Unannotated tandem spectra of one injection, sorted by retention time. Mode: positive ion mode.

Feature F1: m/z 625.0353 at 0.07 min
331.954;26 / 393.969;42 / 413.976;22 / 415.973;32 / 455.986;36 / 475.993;39 / 477.988;51 / 540.005;142 / 541.007;48 / 558.017;55 / 622.028;999 / 623.031;355

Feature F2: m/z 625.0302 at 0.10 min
331.954;31 / 393.970;35 / 413.976;28 / 415.972;26 / 455.988;39 / 475.993;38 / 477.990;68 / 540.006;154 / 541.010;39 / 558.016;58 / 622.028;999 / 623.031;323

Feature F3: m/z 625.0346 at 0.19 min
331.954;23 / 351.960;20 / 393.969;41 / 413.976;30 / 415.970;26 / 455.986;29 / 475.993;36 / 477.989;75 / 540.006;150 / 541.007;44 / 558.015;52 / 622.029;999 / 623.031;372

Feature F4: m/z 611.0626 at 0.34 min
134.958;60 / 136.963;33 / 143.023;27 / 164.935;88 / 174.895;35 / 178.954;71 / 188.935;49 / 202.891;70 / 210.009;30 / 248.892;35 / 250.937;78 / 268.947;999 / 269.019;34 / 269.950;125 / 270.945;167 / 282.051;31 / 301.019;31 / 302.853;32 / 306.900;55 / 318.959;32 / 319.063;28 / 324.925;28 / 344.858;116 / 345.868;29 / 346.855;44 / 381.078;53 / 432.947;28 / 463.075;31

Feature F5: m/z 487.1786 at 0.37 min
94.929;39 / 102.056;41 / 109.034;35 / 112.050;999 / 112.074;37 / 113.054;67 / 130.049;200 / 130.083;67 / 131.056;37 / 147.077;165 / 148.060;88 / 148.115;39 / 175.118;33 / 191.986;37 / 202.891;156 / 204.890;37 / 211.117;33 / 236.992;48 / 241.141;35 / 244.093;102 / 244.117;38 / 244.910;67 / 245.116;33 / 252.126;44 / 294.038;33 / 296.065;216 / 297.061;60 / 306.911;58

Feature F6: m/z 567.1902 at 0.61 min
84.083;46 / 87.056;38 / 96.054;36 / 97.027;34 / 98.029;38 / 112.087;64 / 115.086;61 / 120.042;43 / 126.067;35 / 133.060;44 / 136.062;137 / 140.034;162 / 141.045;33 / 148.062;32 / 152.057;999 / 153.057;129 / 159.080;30 / 179.051;31 / 222.119;55 / 239.151;77 / 268.103;79 / 277.151;37 / 283.142;52 / 284.099;98 / 285.097;43 / 302.088;57 / 395.718;32 / 407.202;33

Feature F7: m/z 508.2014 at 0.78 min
103.053;35 / 104.062;45 / 104.076;34 / 107.051;32 / 111.056;34 / 113.106;31 / 116.041;33 / 116.071;30 / 120.081;999 / 121.083;107 / 131.048;88 / 148.074;47 / 149.061;51 / 152.053;51 / 166.087;829 / 167.090;100 / 181.059;27 / 185.092;35 / 185.164;45 / 200.067;27 / 209.052;53 / 213.160;50 / 232.130;28 / 249.096;29 / 252.972;29 / 273.051;34 / 285.078;31 / 371.140;34

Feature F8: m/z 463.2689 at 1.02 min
84.047;146 / 88.040;122 / 103.064;119 / 110.055;128 / 129.104;324 / 139.055;193 / 171.111;115 / 182.056;119 / 186.122;193 / 194.126;117 / 205.139;119 / 254.160;204 / 306.203;117 / 359.234;185 / 362.696;122 / 371.205;237 / 387.716;117 / 396.228;200 / 405.241;169 / 427.749;137 / 428.252;137 / 428.759;126 / 433.761;161 / 442.263;130 / 446.244;122 / 454.758;246 / 455.264;152 / 463.269;999

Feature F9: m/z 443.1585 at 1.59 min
97.027;90 / 110.086;136 / 118.947;87 / 122.072;619 / 122.101;88 / 123.080;899 / 132.058;94 / 143.113;82 / 144.066;82 / 162.097;78 / 165.080;211 / 172.040;157 / 179.051;85 / 181.116;77 / 189.092;78 / 266.163;95 / 268.116;77 / 277.058;83 / 281.106;999 / 281.197;78 / 282.110;163 / 294.187;124 / 322.142;111 / 323.120;100 / 334.237;78 / 339.181;78 / 344.180;78 / 443.158;419

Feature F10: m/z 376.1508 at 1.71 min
83.060;130 / 84.045;385 / 86.099;119 / 87.054;130 / 110.071;999 / 130.052;265 / 135.081;211 / 139.047;110 / 147.076;128 / 154.106;104 / 155.130;112 / 166.044;110 / 167.089;151 / 181.109;137 / 195.082;137 / 197.100;137 / 207.088;142 / 211.046;106 / 211.066;252 / 223.158;113 / 224.110;124 / 231.035;140 / 234.092;113 / 252.116;122 / 259.101;110 / 286.098;184 / 300.999;122 / 337.199;121

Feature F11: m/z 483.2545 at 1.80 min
84.045;52 / 116.071;47 / 127.085;169 / 128.087;45 / 129.101;87 / 133.061;62 / 147.114;59 / 155.081;456 / 156.082;57 / 169.133;87 / 197.131;177 / 213.089;170 / 213.132;73 / 220.035;51 / 224.111;54 / 230.114;999 / 231.117;141 / 270.108;55 / 270.143;46 / 287.135;657 / 288.138;96 / 306.711;46 / 351.206;56 / 367.160;188 / 368.158;58 / 384.186;698 / 385.189;142 / 483.255;287

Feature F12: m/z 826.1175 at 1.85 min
146.059;24 / 188.071;403 / 189.075;47 / 205.097;177 / 540.003;32 / 622.028;999 / 623.031;142 / 624.031;23

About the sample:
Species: Solanum tuberosum
MS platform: maXis Impact
Study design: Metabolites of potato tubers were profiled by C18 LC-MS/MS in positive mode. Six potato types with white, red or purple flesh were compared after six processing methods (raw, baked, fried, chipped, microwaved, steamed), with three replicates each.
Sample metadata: material: potato tuber; method: C18 reversed-phase, positive polarity, maXis Impact; treatment: Baked; flesh color: White; strain: Atlantic
Study: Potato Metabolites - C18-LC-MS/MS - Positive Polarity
